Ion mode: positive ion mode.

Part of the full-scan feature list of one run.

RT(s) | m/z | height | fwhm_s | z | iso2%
143 | 111.024 | 1.7e1 | 4 | - | -
143 | 215.146 | 1.8e1 | 6 | - | -
144 | 141.964 | 4.5e1 | 14 | - | -
144 | 143.966 | 1.0e1 | 4 | - | -
145 | 179.058 | 1.6e1 | 5 | - | -
145 | 186.965 | 3.1e1 | 7 | - | -
145 | 121.090 | 1.8e1 | 2 | - | -
146 | 115.967 | 1.1e1 | 8 | - | -
146 | 158.009 | 2.0e1 | 14 | - | -
148 | 186.960 | 2.7e1 | 13 | - | -
148 | 114.974 | 1.5e1 | 4 | - | -
148 | 117.936 | 1.0e1 | 3 | - | -
148 | 159.971 | 1.2e1 | 2 | - | -
149 | 112.965 | 1.3e1 | 7 | - | -
151 | 247.969 | 4.9e1 | 4 | - | -
151 | 191.008 | 9.1e0 | 4 | - | -
151 | 219.974 | 4.9e1 | 3 | - | -
151 | 243.994 | 2.1e1 | 5 | - | -
151 | 318.171 | 1.8e1 | 3 | - | -
151 | 113.002 | 1.1e1 | 3 | - | -
151 | 185.986 | 1.1e1 | 5 | - | -
151 | 376.175 | 9.1e0 | 3 | - | -
153 | 149.062 | 4.9e1 | 2 | - | -
153 | 434.173 | 3.5e1 | 3 | - | -
154 | 128.958 | 2.9e1 | 5 | - | -
156 | 435.177 | 1.2e1 | 4 | - | -
157 | 112.962 | 1.0e1 | 8 | - | -
158 | 115.968 | 1.7e1 | 10 | - | -
159 | 186.959 | 2.7e1 | 10 | - | -
159 | 157.136 | 1.8e1 | 3 | - | -
160 | 249.132 | 2.9e1 | 2 | - | -
160 | 171.067 | 1.2e1 | 3 | - | -
160 | 117.939 | 1.0e1 | 4 | - | -
160 | 111.021 | 2.3e1 | 18 | - | -
161 | 158.004 | 1.8e1 | 4 | - | -
163 | 156.969 | 9.1e0 | 5 | - | -
163 | 114.974 | 1.3e1 | 6 | - | -
164 | 102.016 | 1.0e1 | 5 | - | -
164 | 158.009 | 2.2e1 | 6 | - | -
166 | 246.146 | 2.4e1 | 3 | - | -
167 | 260.168 | 3.8e1 | 2 | - | -
167 | 422.169 | 1.3e1 | 4 | - | -
167 | 111.992 | 1.2e1 | 5 | - | -
167 | 242.158 | 1.1e1 | 3 | - | -
168 | 111.988 | 1.1e1 | 5 | - | -
169 | 114.973 | 1.0e1 | 4 | - | -
170 | 219.057 | 2.6e1 | 3 | - | -
171 | 159.972 | 1.1e1 | 4 | - | -
171 | 111.023 | 1.7e1 | 4 | - | -
171 | 182.977 | 1.2e1 | 6 | - | -
173 | 189.128 | 2.6e1 | 3 | - | -
173 | 115.968 | 1.3e1 | 7 | - | -
174 | 112.963 | 1.5e1 | 11 | - | -
176 | 135.107 | 2.6e1 | 2 | - | -
176 | 229.158 | 2.3e1 | 8 | - | -
176 | 168.071 | 1.7e1 | 3 | - | -
177 | 145.931 | 1.2e1 | 3 | - | -
179 | 117.941 | 1.1e1 | 4 | - | -
179 | 130.008 | 1.1e1 | 14 | - | -
180 | 102.015 | 1.3e1 | 3 | - | -
180 | 111.987 | 1.4e1 | 6 | - | -
181 | 145.927 | 1.0e1 | 5 | - | -
182 | 158.007 | 2.4e1 | 20 | - | -
182 | 136.065 | 1.2e1 | 3 | - | -
183 | 117.936 | 1.0e1 | 3 | - | -
184 | 206.050 | 1.5e1 | 3 | - | -
185 | 231.174 | 4.9e1 | 4 | - | -
185 | 253.122 | 4.1e1 | 3 | - | -
186 | 112.961 | 1.1e1 | 6 | - | -
186 | 112.018 | 1.1e1 | 19 | - | -
187 | 145.931 | 9.1e0 | 5 | - | -
189 | 115.966 | 1.4e1 | 7 | - | -
189 | 116.073 | 1.0e1 | 6 | - | -
190 | 114.972 | 1.6e1 | 7 | - | -
190 | 111.985 | 1.2e1 | 6 | - | -
190 | 110.021 | 1.0e1 | 8 | - | -
191 | 158.008 | 2.4e1 | 4 | - | -
192 | 192.071 | 2.2e1 | 3 | - | -
192 | 321.165 | 2.1e1 | 4 | - | -
192 | 263.145 | 2.0e1 | 2 | - | -
192 | 593.199 | 3.7e1 | 3 | - | -
193 | 140.048 | 1.1e1 | 3 | - | -
193 | 117.936 | 1.0e1 | 8 | - | -
193 | 442.028 | 1.0e1 | 3 | - | -
194 | 483.055 | 3.9e1 | 3 | - | -
194 | 115.970 | 9.1e0 | 6 | - | -
195 | 139.031 | 9.1e0 | 4 | - | -
196 | 128.954 | 4.8e1 | 87 | - | -
196 | 169.982 | 1.0e1 | 4 | - | -
197 | 154.998 | 1.0e1 | 10 | - | -
198 | 114.971 | 1.4e1 | 7 | - | -
198 | 112.962 | 1.3e1 | 6 | - | -
198 | 111.983 | 1.1e1 | 3 | - | -
199 | 186.960 | 3.8e1 | 24 | 1 | -
200 | 261.150 | 4.1e1 | 3 | - | -
201 | 757.225 | 4.3e1 | 3 | - | -
201 | 236.942 | 1.3e1 | 2 | - | -
201 | 459.189 | 1.7e1 | 6 | - | -
201 | 145.934 | 1.4e1 | 9 | - | -
202 | 186.964 | 2.9e1 | 7 | - | -
203 | 159.970 | 1.1e1 | 9 | - | -
204 | 112.018 | 1.1e1 | 10 | - | -
204 | 156.973 | 1.6e1 | 2 | - | -
206 | 113.966 | 4.5e1 | 4 | - | -
207 | 186.961 | 3.3e1 | 12 | - | -
207 | 145.931 | 1.2e1 | 6 | - | -
207 | 236.948 | 1.0e1 | 4 | - | -
207 | 171.999 | 9.2e0 | 6 | - | -
208 | 787.240 | 4.5e1 | 3 | - | -
208 | 102.017 | 9.1e0 | 5 | - | -
209 | 139.029 | 1.0e1 | 13 | - | -
209 | 111.983 | 1.1e1 | 7 | - | -
212 | 158.007 | 2.6e1 | 36 | - | -
213 | 127.081 | 2.2e1 | 3 | - | -
213 | 334.047 | 3.4e1 | 4 | - | -
215 | 159.966 | 9.1e0 | 5 | - | -
215 | 436.179 | 3.3e1 | 3 | - | -
216 | 607.604 | 2.1e1 | 3 | - | -
216 | 327.213 | 1.6e1 | 3 | - | -
216 | 130.008 | 1.4e1 | 5 | - | -
217 | 613.141 | 4.8e1 | 3 | - | -
217 | 563.152 | 3.5e1 | 3 | - | -
217 | 579.136 | 3.0e1 | 3 | - | -
217 | 481.120 | 1.6e1 | 5 | - | -
218 | 130.166 | 1.4e1 | 3 | - | -
219 | 110.020 | 1.3e1 | 20 | - | -
219 | 111.022 | 2.8e1 | 66 | - | -
219 | 145.935 | 1.3e1 | 4 | - | -
220 | 295.175 | 2.5e1 | 2 | - | -
220 | 449.111 | 3.6e1 | 4 | - | -
220 | 141.964 | 3.4e1 | 14 | - | -
220 | 169.983 | 1.6e1 | 2 | - | -
221 | 111.991 | 9.9e0 | 5 | - | -
221 | 147.050 | 2.6e1 | 4 | - | -
221 | 452.173 | 1.1e1 | 4 | - | -
222 | 128.958 | 3.7e1 | 4 | - | -
222 | 401.166 | 4.7e1 | 2 | - | -
222 | 773.196 | 1.5e1 | 4 | - | -
223 | 102.017 | 1.1e1 | 7 | - | -
223 | 243.047 | 2.1e1 | 4 | - | -
223 | 102.014 | 1.2e1 | 3 | - | -
224 | 186.962 | 2.9e1 | 15 | - | -
225 | 112.960 | 1.5e1 | 4 | - | -
225 | 130.013 | 1.4e1 | 13 | - | -
225 | 159.972 | 9.1e0 | 12 | - | -
226 | 100.512 | 1.2e1 | 3 | - | -
227 | 452.164 | 2.2e1 | 2 | - | -
227 | 743.207 | 1.3e1 | 4 | - | -
228 | 608.116 | 2.9e1 | 3 | - | -
228 | 603.133 | 2.0e1 | 3 | - | -
228 | 614.167 | 1.6e1 | 4 | - | -
228 | 1215.229 | 1.4e1 | 2 | - | -
228 | 128.957 | 4.3e1 | 5 | - | -
228 | 680.076 | 3.4e1 | 5 | - | -
228 | 117.941 | 9.3e0 | 4 | - | -
229 | 580.730 | 1.1e1 | 4 | - | -
230 | 727.216 | 2.9e1 | 4 | - | -
230 | 128.953 | 3.4e1 | 4 | - | -
231 | 608.116 | 3.8e1 | 2 | - | -
231 | 338.549 | 2.7e1 | 3 | - | -
231 | 564.153 | 2.3e1 | 6 | - | -
231 | 675.089 | 1.4e1 | 4 | - | -
231 | 634.562 | 1.0e1 | 5 | - | -
232 | 634.074 | 4.8e1 | 4 | - | -
232 | 1161.320 | 3.1e1 | 3 | 1 | 55
232 | 599.601 | 1.6e1 | 2 | - | -
233 | 600.108 | 2.2e1 | 3 | - | -
234 | 177.055 | 1.2e1 | 4 | - | -
234 | 171.998 | 1.2e1 | 4 | - | -
234 | 1229.244 | 1.0e1 | 4 | - | -
235 | 612.413 | 2.7e1 | 3 | - | -
235 | 664.577 | 1.6e1 | 3 | - | -
235 | 667.096 | 4.2e1 | 5 | - | -
235 | 333.043 | 2.3e1 | 4 | - | -
235 | 663.078 | 1.9e1 | 4 | - | -
235 | 706.092 | 1.5e1 | 3 | - | -
235 | 696.066 | 9.1e0 | 4 | 1 | -
236 | 625.156 | 1.7e1 | 3 | - | -
236 | 638.123 | 1.2e1 | 3 | - | -
237 | 128.957 | 3.6e1 | 5 | - | -
237 | 179.076 | 1.2e1 | 2 | - | -
237 | 141.964 | 3.6e1 | 10 | - | -
238 | 640.276 | 2.2e1 | 2 | - | -
238 | 111.023 | 2.7e1 | 18 | - | -
238 | 422.170 | 2.7e1 | 4 | - | -
239 | 112.018 | 1.5e1 | 7 | - | -
239 | 110.019 | 1.1e1 | 5 | - | -
241 | 158.010 | 2.2e1 | 9 | - | -
241 | 114.971 | 1.0e1 | 6 | - | -
241 | 130.013 | 1.2e1 | 11 | - | -
242 | 158.007 | 2.0e1 | 15 | - | -
242 | 652.815 | 4.3e1 | 3 | 2 | -
242 | 128.955 | 4.2e1 | 11 | - | -
242 | 115.969 | 1.8e1 | 5 | - | -
242 | 169.985 | 1.2e1 | 4 | - | -
244 | 956.136 | 1.8e1 | 4 | - | -
244 | 958.144 | 9.1e0 | 3 | - | -
245 | 595.167 | 2.1e1 | 4 | - | -
245 | 733.061 | 1.9e1 | 3 | - | -
245 | 293.073 | 3.8e1 | 3 | - | -
245 | 481.989 | 2.0e1 | 4 | - | -
246 | 409.039 | 1.1e1 | 3 | - | -
246 | 610.274 | 1.7e1 | 3 | - | -
247 | 465.108 | 1.5e1 | 2 | - | -
248 | 447.098 | 2.6e1 | 4 | - | -
248 | 466.215 | 1.1e1 | 4 | - | -
248 | 691.309 | 1.6e1 | 2 | - | -
249 | 114.970 | 1.2e1 | 3 | - | -
249 | 177.117 | 9.3e0 | 2 | - | -
249 | 619.076 | 4.3e1 | 4 | - | -
249 | 310.042 | 2.7e1 | 3 | - | -
249 | 691.667 | 1.1e1 | 4 | - | -
250 | 592.112 | 4.3e1 | 3 | - | -
250 | 618.075 | 4.8e1 | 5 | - | -
250 | 664.092 | 3.4e1 | 3 | - | -
250 | 331.559 | 1.1e1 | 4 | - | -
250 | 110.020 | 1.1e1 | 6 | - | -
252 | 159.112 | 1.6e1 | 3 | - | -
252 | 130.013 | 1.1e1 | 5 | - | -
252 | 115.967 | 1.1e1 | 3 | - | -
252 | 757.222 | 2.6e1 | 7 | - | -
253 | 634.228 | 2.7e1 | 3 | - | -
254 | 112.021 | 1.2e1 | 3 | - | -
255 | 610.266 | 4.3e1 | 8 | - | -
256 | 237.193 | 3.2e1 | 5 | - | -
257 | 1211.315 | 3.2e1 | 3 | - | -
257 | 325.048 | 2.1e1 | 5 | - | -
257 | 653.087 | 1.6e1 | 3 | - | -
257 | 1213.299 | 3.3e1 | 3 | - | -
257 | 1838.415 | 2.9e1 | 2 | - | -
257 | 633.125 | 2.7e1 | 4 | - | -
257 | 945.166 | 2.0e1 | 5 | 2 | -
257 | 648.589 | 1.6e1 | 3 | - | -
257 | 1247.266 | 1.3e1 | 3 | - | -
257 | 694.100 | 1.2e1 | 4 | - | -
258 | 619.122 | 2.3e1 | 4 | - | -
258 | 621.624 | 1.1e1 | 3 | - | -
258 | 529.052 | 3.4e1 | 6 | - | -
258 | 610.287 | 1.9e1 | 4 | - | -
258 | 649.588 | 1.1e1 | 3 | - | -
259 | 279.175 | 2.9e1 | 3 | - | -
259 | 577.169 | 2.1e1 | 4 | - | -
260 | 339.081 | 2.2e1 | 7 | - | -
260 | 111.990 | 1.3e1 | 4 | - | -
260 | 130.015 | 9.1e0 | 5 | - | -
261 | 169.980 | 1.7e1 | 5 | - | -
262 | 741.217 | 2.6e1 | 2 | - | -
262 | 158.012 | 2.1e1 | 14 | - | -
262 | 112.962 | 1.0e1 | 9 | - | -
263 | 197.085 | 3.6e1 | 3 | - | -
263 | 337.070 | 2.8e1 | 3 | - | -
263 | 105.038 | 2.8e1 | 2 | - | -
263 | 779.187 | 1.6e1 | 3 | - | -
263 | 114.972 | 1.3e1 | 3 | - | -
263 | 813.142 | 1.3e1 | 4 | - | -
264 | 755.180 | 1.7e1 | 3 | - | -
264 | 840.137 | 2.7e1 | 3 | - | -
265 | 1411.381 | 4.4e1 | 2 | - | -
265 | 663.139 | 2.8e1 | 3 | - | -
265 | 623.135 | 2.5e1 | 3 | - | -
265 | 657.176 | 2.2e1 | 3 | - | -
265 | 340.056 | 2.6e1 | 3 | - | -
265 | 649.151 | 2.2e1 | 2 | - | -
265 | 558.064 | 1.2e1 | 5 | - | -
266 | 678.588 | 1.4e1 | 4 | - | -
266 | 219.105 | 3.2e1 | 2 | - | -
266 | 102.012 | 1.0e1 | 8 | - | -
267 | 186.960 | 2.5e1 | 3 | - | -
268 | 577.158 | 1.8e1 | 7 | - | -
269 | 611.171 | 1.8e1 | 7 | - | -
269 | 737.085 | 2.5e1 | 5 | - | -
269 | 145.933 | 1.1e1 | 7 | - | -
270 | 536.232 | 2.8e1 | 7 | - | -
270 | 771.208 | 2.3e1 | 5 | - | -
270 | 801.232 | 4.3e1 | 3 | - | -
271 | 112.021 | 1.3e1 | 5 | - | -
271 | 772.225 | 1.1e1 | 3 | - | -
271 | 715.143 | 4.4e1 | 4 | - | -
271 | 112.968 | 1.0e1 | 5 | - | -
272 | 186.963 | 3.3e1 | 4 | - | -
272 | 115.969 | 1.4e1 | 4 | - | -
272 | 156.974 | 1.4e1 | 4 | - | -
272 | 201.129 | 1.2e1 | 3 | - | -
273 | 102.019 | 9.1e0 | 2 | - | -
273 | 511.192 | 1.0e1 | 3 | - | -
274 | 154.998 | 1.1e1 | 4 | - | -
274 | 565.157 | 1.0e1 | 4 | - | -
274 | 130.013 | 1.3e1 | 9 | - | -
274 | 171.997 | 1.0e1 | 5 | - | -
276 | 111.985 | 1.4e1 | 5 | - | -
277 | 141.964 | 3.5e1 | 44 | - | -
277 | 158.007 | 3.1e1 | 14 | - | -
277 | 378.103 | 2.5e1 | 2 | - | -
277 | 342.231 | 2.0e1 | 3 | - | -
278 | 596.179 | 2.1e1 | 8 | - | -
278 | 163.138 | 1.7e1 | 3 | - | -
278 | 481.231 | 1.5e1 | 4 | - | -
278 | 437.998 | 1.9e1 | 2 | - | -
278 | 434.022 | 1.4e1 | 2 | - | -
279 | 521.199 | 4.1e1 | 3 | - | -
279 | 137.063 | 2.8e1 | 3 | - | -
280 | 609.190 | 4.9e1 | 2 | - | -
281 | 165.062 | 3.8e1 | 3 | - | -
281 | 375.009 | 2.4e1 | 3 | - | -
281 | 289.994 | 2.7e1 | 4 | - | -
281 | 344.260 | 1.8e1 | 2 | - | -
282 | 158.005 | 2.2e1 | 4 | - | -
282 | 115.969 | 1.5e1 | 9 | - | -
283 | 625.185 | 2.9e1 | 7 | 1 | -
283 | 158.010 | 2.2e1 | 6 | - | -
283 | 557.151 | 1.3e1 | 3 | - | -
283 | 145.936 | 9.1e0 | 4 | - | -
284 | 102.015 | 1.5e1 | 6 | - | -
285 | 340.089 | 2.1e1 | 3 | - | -
285 | 112.019 | 1.7e1 | 16 | - | -
285 | 169.982 | 1.2e1 | 3 | - | -
286 | 111.986 | 1.5e1 | 6 | - | -
286 | 159.973 | 1.3e1 | 6 | - | -
287 | 130.012 | 1.2e1 | 13 | - | -
287 | 186.962 | 3.7e1 | 18 | - | -
288 | 577.172 | 3.3e1 | 3 | - | -
288 | 110.020 | 1.4e1 | 8 | - | -
289 | 500.276 | 3.4e1 | 5 | - | -
289 | 158.005 | 2.8e1 | 5 | - | -
290 | 500.265 | 3.3e1 | 4 | - | -
290 | 165.059 | 3.3e1 | 4 | - | -
291 | 854.145 | 4.9e1 | 2 | - | -
291 | 428.076 | 3.4e1 | 2 | - | -
291 | 815.202 | 2.5e1 | 4 | - | -
291 | 857.147 | 1.5e1 | 4 | - | -
291 | 856.150 | 1.7e1 | 4 | - | -
292 | 795.136 | 3.2e1 | 4 | - | -
292 | 800.679 | 2.4e1 | 3 | - | -
292 | 1511.413 | 1.3e1 | 3 | - | -
292 | 764.218 | 1.1e1 | 3 | - | -
292 | 1543.436 | 2.1e1 | 3 | - | -
292 | 799.178 | 1.8e1 | 4 | - | -
292 | 398.061 | 1.2e1 | 3 | - | -
293 | 1594.355 | 4.6e1 | 3 | 1 | 71
293 | 648.083 | 4.3e1 | 3 | - | -
293 | 649.090 | 3.1e1 | 4 | - | -
293 | 776.847 | 2.4e1 | 3 | - | -
293 | 824.645 | 1.7e1 | 5 | - | -
293 | 790.683 | 1.2e1 | 3 | - | -
293 | 143.966 | 9.1e0 | 6 | - | -
293 | 770.201 | 4.0e1 | 3 | - | -
293 | 776.266 | 2.5e1 | 3 | - | -
293 | 414.077 | 2.3e1 | 3 | - | -
293 | 158.005 | 2.0e1 | 3 | - | -
293 | 413.572 | 1.3e1 | 5 | - | -
294 | 785.214 | 2.0e1 | 4 | - | -
295 | 509.133 | 4.6e1 | 3 | - | -
295 | 463.128 | 2.9e1 | 3 | - | -
296 | 207.067 | 3.3e1 | 3 | - | -
296 | 110.019 | 1.4e1 | 6 | - | -
296 | 503.198 | 9.1e0 | 4 | - | -
297 | 158.009 | 2.4e1 | 8 | - | -
297 | 707.227 | 1.9e1 | 4 | 1 | -
298 | 801.244 | 4.5e1 | 2 | - | -
298 | 111.984 | 2.1e1 | 7 | - | -
298 | 624.303 | 1.6e1 | 4 | - | -
299 | 171.997 | 1.1e1 | 4 | - | -
300 | 671.191 | 4.5e1 | 5 | - | -
300 | 672.205 | 1.8e1 | 5 | - | -
300 | 700.200 | 1.5e1 | 3 | - | -
300 | 803.223 | 1.4e1 | 4 | - | -
300 | 100.511 | 1.2e1 | 7 | - | -
301 | 154.996 | 1.3e1 | 4 | - | -
301 | 145.934 | 1.2e1 | 11 | - | -
301 | 102.018 | 1.0e1 | 4 | - | -
302 | 534.220 | 1.1e1 | 3 | - | -
302 | 801.236 | 2.1e1 | 4 | - | -
302 | 110.019 | 1.8e1 | 5 | - | -
302 | 139.990 | 1.0e1 | 7 | - | -
303 | 186.961 | 3.9e1 | 16 | - | -
303 | 595.187 | 2.9e1 | 4 | - | -
303 | 655.204 | 1.8e1 | 3 | - | -
304 | 128.957 | 4.5e1 | 4 | - | -
304 | 559.183 | 3.5e1 | 3 | - | -
304 | 112.016 | 1.8e1 | 9 | - | -
305 | 145.931 | 1.6e1 | 7 | - | -
306 | 833.224 | 2.2e1 | 4 | - | -
306 | 177.060 | 1.8e1 | 4 | - | -
307 | 351.080 | 1.1e1 | 6 | - | -
307 | 317.039 | 4.8e1 | 5 | - | -
308 | 358.275 | 1.8e1 | 3 | - | -
308 | 744.216 | 1.3e1 | 5 | - | -
308 | 788.227 | 1.4e1 | 5 | - | -
308 | 169.982 | 1.3e1 | 14 | - | -
309 | 112.963 | 1.5e1 | 6 | - | -
310 | 102.013 | 1.1e1 | 7 | - | -
311 | 594.280 | 3.0e1 | 9 | - | -
311 | 139.993 | 1.0e1 | 9 | - | -
311 | 110.022 | 1.3e1 | 9 | - | -
313 | 156.975 | 1.1e1 | 5 | - | -
313 | 357.134 | 3.1e1 | 2 | - | -
314 | 112.018 | 2.4e1 | 24 | - | -
314 | 117.941 | 9.4e0 | 5 | - | -
315 | 105.035 | 2.8e1 | 3 | - | -
315 | 801.246 | 1.9e1 | 3 | - | -
